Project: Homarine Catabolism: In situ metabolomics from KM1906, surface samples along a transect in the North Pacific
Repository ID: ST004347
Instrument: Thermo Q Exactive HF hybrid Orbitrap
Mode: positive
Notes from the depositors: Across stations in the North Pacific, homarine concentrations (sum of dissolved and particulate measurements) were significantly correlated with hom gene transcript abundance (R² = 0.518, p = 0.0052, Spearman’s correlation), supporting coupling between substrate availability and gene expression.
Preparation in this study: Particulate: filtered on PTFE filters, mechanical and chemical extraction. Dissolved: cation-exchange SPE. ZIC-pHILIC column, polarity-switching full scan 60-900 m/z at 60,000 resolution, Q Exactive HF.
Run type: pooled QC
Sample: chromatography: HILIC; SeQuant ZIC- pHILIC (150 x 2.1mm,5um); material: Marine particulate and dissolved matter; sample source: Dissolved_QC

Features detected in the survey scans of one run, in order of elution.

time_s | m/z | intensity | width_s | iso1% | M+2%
238 | 141.066 | 3.1e4 | 64 | - | -
238 | 399.395 | 2.5e4 | 45 | - | -
238 | 115.076 | 2.3e4 | 20 | - | -
238 | 369.135 | 2.3e4 | 7 | - | -
238 | 338.056 | 2.1e4 | 8 | - | -
238 | 116.053 | 2.0e4 | 27 | - | -
238 | 137.108 | 1.9e4 | 12 | - | -
239 | 172.040 | 1.0e5 | 37 | - | -
239 | 89.080 | 8.1e4 | 14 | - | -
239 | 100.040 | 2.9e4 | 22 | - | -
239 | 216.980 | 2.7e4 | 128 | - | -
239 | 240.232 | 2.0e4 | 6 | - | -
239 | 536.166 | 1.9e4 | 17 | - | -
239 | 294.952 | 1.8e4 | 13 | - | -
241 | 141.114 | 8.7e4 | 20 | - | -
241 | 170.045 | 4.0e4 | 29 | - | -
241 | 258.170 | 3.8e4 | 23 | - | -
241 | 236.074 | 2.5e4 | 25 | - | -
241 | 227.534 | 2.0e4 | 6 | - | -
242 | 312.041 | 2.5e4 | 6 | - | -
242 | 226.211 | 2.3e4 | 14 | - | -
242 | 206.140 | 2.2e4 | 15 | - | -
242 | 121.040 | 2.2e4 | 16 | - | -
242 | 382.877 | 1.8e4 | 14 | - | -
242 | 126.067 | 1.8e4 | 7 | - | -
243 | 111.081 | 2.1e4 | 28 | - | -
243 | 184.108 | 2.0e4 | 13 | - | -
243 | 122.024 | 2.5e4 | 34 | - | -
244 | 168.066 | 2.8e4 | 133 | - | -
244 | 182.082 | 2.0e4 | 9 | - | -
248 | 141.114 | 9.2e4 | 6 | - | -
248 | 88.051 | 2.1e4 | 23 | - | -
248 | 150.113 | 1.9e4 | 7 | - | -
248 | 336.312 | 1.9e4 | 9 | - | -
248 | 135.117 | 1.8e4 | 9 | - | -
249 | 141.091 | 2.1e4 | 19 | - | -
250 | 60.058 | 3.3e4 | 12 | - | -
250 | 262.238 | 2.0e4 | 21 | - | -
251 | 355.369 | 2.3e4 | 42 | - | -
251 | 158.137 | 2.1e4 | 9 | - | -
251 | 187.144 | 1.9e4 | 9 | - | -
252 | 143.054 | 8.9e4 | 25 | - | -
252 | 357.968 | 2.9e4 | 47 | - | -
252 | 81.071 | 2.1e4 | 23 | - | -
252 | 399.359 | 2.1e4 | 31 | - | -
253 | 212.074 | 6.9e4 | 34 | - | -
253 | 96.056 | 6.6e4 | 7 | - | -
253 | 110.072 | 4.1e4 | 14 | - | -
253 | 84.056 | 3.8e4 | 14 | - | -
253 | 107.061 | 3.7e4 | 16 | - | -
253 | 318.301 | 2.1e4 | 26 | - | -
253 | 208.021 | 1.9e4 | 19 | - | -
253 | 200.238 | 1.9e4 | 31 | - | -
253 | 234.918 | 1.8e4 | 9 | - | -
254 | 125.082 | 3.3e4 | 41 | - | -
254 | 115.087 | 2.8e4 | 47 | - | -
254 | 260.151 | 2.4e4 | 38 | - | -
254 | 144.928 | 2.2e4 | 22 | - | -
254 | 144.081 | 1.9e4 | 4 | - | -
255 | 141.114 | 8.7e4 | 21 | - | -
255 | 120.102 | 2.9e4 | 16 | - | -
255 | 108.045 | 2.4e4 | 12 | - | -
255 | 152.071 | 2.2e4 | 27 | - | -
255 | 354.099 | 2.1e4 | 7 | - | -
255 | 332.149 | 2.0e4 | 19 | - | -
255 | 163.148 | 2.0e4 | 22 | - | -
255 | 476.302 | 1.9e4 | 21 | - | -
255 | 127.112 | 1.8e4 | 7 | - | -
255 | 139.112 | 1.8e4 | 9 | - | -
256 | 112.051 | 5.6e4 | 40 | - | -
256 | 186.066 | 3.4e4 | 39 | - | -
256 | 384.157 | 2.9e4 | 43 | - | -
256 | 216.096 | 2.6e4 | 24 | - | -
256 | 113.035 | 2.3e4 | 28 | - | -
256 | 186.186 | 2.3e4 | 11 | - | -
256 | 286.238 | 2.1e4 | 11 | - | -
256 | 381.384 | 2.1e4 | 9 | - | -
256 | 322.910 | 2.1e4 | 18 | - | -
257 | 117.103 | 2.1e4 | 24 | - | -
257 | 227.537 | 1.9e4 | 25 | - | -
258 | 112.040 | 2.5e4 | 60 | - | -
258 | 135.056 | 2.5e4 | 28 | - | -
258 | 126.075 | 2.1e4 | 33 | - | -
258 | 165.139 | 2.1e4 | 11 | - | -
259 | 145.040 | 2.7e4 | 39 | - | -
259 | 136.112 | 2.3e4 | 17 | - | -
259 | 139.076 | 2.0e4 | 21 | - | -
259 | 322.296 | 2.0e4 | 16 | - | -
259 | 200.071 | 9.1e4 | 37 | - | -
259 | 150.055 | 3.2e4 | 28 | - | -
259 | 299.258 | 2.2e4 | 9 | - | -
259 | 400.993 | 2.2e4 | 17 | - | -
259 | 354.337 | 2.1e4 | 23 | - | -
259 | 360.311 | 1.8e4 | 8 | - | -
259 | 153.066 | 1.8e4 | 9 | - | -
259 | 198.113 | 1.8e4 | 7 | - | -
260 | 136.051 | 2.6e4 | 21 | - | -
260 | 216.160 | 2.5e4 | 69 | - | -
260 | 101.080 | 2.3e4 | 18 | - | -
260 | 189.149 | 2.2e4 | 16 | - | -
260 | 150.066 | 2.0e4 | 9 | - | -
260 | 200.165 | 1.8e4 | 7 | - | -
262 | 140.144 | 6.3e4 | 207 | - | -
262 | 187.050 | 3.2e4 | 40 | - | -
262 | 380.338 | 2.1e4 | 37 | - | -
262 | 280.165 | 1.9e4 | 8 | - | -
262 | 123.081 | 1.8e4 | 20 | - | -
262 | 182.191 | 2.5e4 | 32 | - | -
263 | 240.233 | 2.0e4 | 13 | - | -
263 | 206.140 | 2.0e4 | 10 | - | -
263 | 239.128 | 1.9e4 | 31 | - | -
263 | 186.197 | 1.8e4 | 20 | - | -
264 | 411.990 | 2.8e4 | 59 | - | -
264 | 332.280 | 2.5e4 | 63 | - | -
264 | 77.039 | 2.2e4 | 6 | - | -
264 | 213.114 | 2.0e4 | 21 | - | -
264 | 114.105 | 1.9e4 | 8 | - | -
264 | 184.108 | 1.8e4 | 11 | - | -
264 | 88.051 | 1.8e4 | 12 | - | -
265 | 274.093 | 2.3e4 | 15 | - | -
266 | 186.113 | 2.6e4 | 36 | - | -
266 | 361.185 | 1.8e4 | 12 | - | -
267 | 122.060 | 3.0e4 | 86 | - | -
267 | 202.964 | 2.1e4 | 10 | - | -
268 | 139.112 | 2.1e4 | 9 | - | -
268 | 416.374 | 1.8e4 | 24 | - | -
269 | 198.128 | 3.7e4 | 121 | - | -
269 | 330.264 | 3.1e4 | 73 | - | -
269 | 193.134 | 2.8e4 | 100 | - | -
269 | 369.135 | 2.7e4 | 25 | - | -
269 | 155.107 | 2.7e4 | 86 | - | -
269 | 153.091 | 2.2e4 | 11 | - | -
269 | 437.346 | 2.1e4 | 4 | - | -
269 | 121.102 | 2.0e4 | 17 | - | -
269 | 196.081 | 2.0e4 | 19 | - | -
269 | 592.460 | 1.9e4 | 8 | - | -
270 | 420.333 | 3.2e4 | 164 | - | -
270 | 327.078 | 2.5e4 | 21 | - | -
270 | 239.150 | 2.4e4 | 11 | - | -
270 | 286.238 | 2.4e4 | 6 | - | -
270 | 344.299 | 2.3e4 | 24 | - | -
270 | 148.112 | 2.3e4 | 26 | - | -
270 | 232.155 | 2.2e4 | 12 | - | -
270 | 275.176 | 1.9e4 | 22 | - | -
271 | 158.081 | 2.8e4 | 29 | - | -
271 | 111.081 | 2.3e4 | 26 | - | -
271 | 236.074 | 2.2e4 | 7 | - | -
272 | 98.050 | 3.0e4 | 27 | - | -
272 | 210.930 | 2.1e4 | 19 | - | -
272 | 262.238 | 2.0e4 | 8 | - | -
272 | 112.113 | 2.0e4 | 5 | - | -
272 | 186.186 | 2.0e4 | 11 | - | -
273 | 210.197 | 3.6e4 | 186 | - | -
273 | 126.092 | 2.2e4 | 27 | - | -
274 | 140.071 | 4.3e4 | 47 | - | -
274 | 246.134 | 3.4e4 | 35 | - | -
274 | 200.238 | 1.9e4 | 6 | - | -
274 | 140.011 | 2.6e4 | 24 | - | -
274 | 123.941 | 2.6e4 | 26 | - | -
274 | 208.021 | 2.4e4 | 15 | - | -
274 | 216.021 | 2.1e4 | 20 | - | -
274 | 369.429 | 2.0e4 | 14 | - | -
274 | 376.306 | 1.9e4 | 5 | - | -
274 | 71.069 | 1.9e4 | 5 | - | -
274 | 200.165 | 1.9e4 | 12 | - | -
275 | 256.166 | 3.1e4 | 69 | - | -
275 | 181.123 | 3.0e4 | 176 | - | -
275 | 299.258 | 3.0e4 | 13 | - | -
275 | 228.123 | 2.4e4 | 54 | - | -
275 | 68.025 | 2.3e4 | 9 | - | -
275 | 141.091 | 2.2e4 | 9 | - | -
275 | 215.164 | 2.0e4 | 9 | - | -
275 | 171.102 | 1.9e4 | 17 | - | -
276 | 189.998 | 9.4e4 | 21 | - | -
276 | 68.050 | 2.9e4 | 174 | - | -
276 | 284.295 | 2.6e4 | 90 | - | -
276 | 592.461 | 2.3e4 | 6 | - | -
276 | 432.239 | 2.3e4 | 17 | - | -
276 | 149.117 | 2.2e4 | 65 | - | -
276 | 153.066 | 2.2e4 | 11 | - | -
276 | 150.113 | 1.9e4 | 8 | - | -
276 | 124.076 | 1.9e4 | 10 | - | -
277 | 161.096 | 7.7e4 | 169 | - | -
277 | 257.153 | 7.4e4 | 22 | - | -
277 | 144.077 | 4.6e4 | 43 | - | -
277 | 230.917 | 4.2e4 | 14 | - | -
277 | 355.369 | 3.1e4 | 43 | - | -
277 | 340.394 | 2.7e4 | 5 | - | -
277 | 300.998 | 2.6e4 | 23 | - | -
277 | 197.129 | 2.4e4 | 5 | - | -
277 | 186.149 | 2.3e4 | 9 | - | -
277 | 370.295 | 2.3e4 | 13 | - | -
277 | 269.211 | 2.3e4 | 15 | - | -
277 | 123.081 | 2.2e4 | 29 | - | -
277 | 131.043 | 1.9e4 | 15 | - | -
278 | 208.170 | 4.6e4 | 58 | - | -
278 | 223.977 | 3.5e4 | 99 | - | -
278 | 522.362 | 2.8e4 | 24 | - | -
278 | 310.311 | 2.6e4 | 27 | - | -
278 | 244.118 | 2.5e4 | 26 | - | -
